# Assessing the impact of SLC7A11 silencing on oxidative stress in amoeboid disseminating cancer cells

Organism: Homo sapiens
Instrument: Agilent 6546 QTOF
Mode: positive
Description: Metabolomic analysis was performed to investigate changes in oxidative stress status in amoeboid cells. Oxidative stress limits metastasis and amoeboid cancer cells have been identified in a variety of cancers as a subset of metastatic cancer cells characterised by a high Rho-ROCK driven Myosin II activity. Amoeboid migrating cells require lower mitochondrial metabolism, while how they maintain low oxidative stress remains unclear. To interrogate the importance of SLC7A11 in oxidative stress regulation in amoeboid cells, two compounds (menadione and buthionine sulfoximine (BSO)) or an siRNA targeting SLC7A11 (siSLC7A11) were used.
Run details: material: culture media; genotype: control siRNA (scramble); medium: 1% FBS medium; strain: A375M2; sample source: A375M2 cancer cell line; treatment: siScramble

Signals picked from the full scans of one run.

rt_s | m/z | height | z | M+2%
595 | 864.115 | 6.2e3 | - | -
596 | 253.116 | 4.8e4 | 1 | -
596 | 146.026 | 4.4e4 | - | -
596 | 100.021 | 4.0e4 | - | -
596 | 1121.364 | 3.6e4 | 1 | 22
596 | 303.075 | 3.2e4 | 1 | -
596 | 498.154 | 2.8e4 | 1 | -
596 | 323.034 | 2.6e4 | 1 | -
596 | 415.117 | 2.5e4 | - | -
596 | 484.153 | 2.4e4 | - | -
596 | 255.077 | 1.8e4 | - | -
596 | 759.125 | 1.8e4 | 1 | -
596 | 225.098 | 1.8e4 | - | -
596 | 781.109 | 1.8e4 | 1 | -
596 | 797.074 | 1.7e4 | 1 | -
596 | 1143.342 | 1.6e4 | - | -
596 | 455.155 | 1.5e4 | - | -
596 | 392.124 | 1.3e4 | - | -
596 | 544.161 | 1.2e4 | 1 | -
596 | 277.559 | 1.2e4 | - | -
596 | 558.182 | 1.2e4 | 1 | -
596 | 565.187 | 1.2e4 | - | -
596 | 1159.309 | 1.0e4 | 1 | -
596 | 813.040 | 9.8e3 | - | -
596 | 152.069 | 9.6e3 | - | -
596 | 973.033 | 8.9e3 | - | -
596 | 334.219 | 8.9e3 | - | -
596 | 621.113 | 8.6e3 | - | -
596 | 309.088 | 8.2e3 | - | -
596 | 627.130 | 8.1e3 | - | -
596 | 431.144 | 7.4e3 | - | -
596 | 454.125 | 6.9e3 | - | -
596 | 470.090 | 6.1e3 | - | -
597 | 605.148 | 2.7e4 | 1 | -
597 | 951.056 | 1.3e4 | 1 | -
597 | 815.419 | 1.3e4 | - | -
597 | 308.103 | 1.2e4 | - | -
597 | 407.024 | 8.8e3 | - | -
597 | 268.554 | 7.9e3 | - | -
597 | 1019.003 | 6.7e3 | - | -
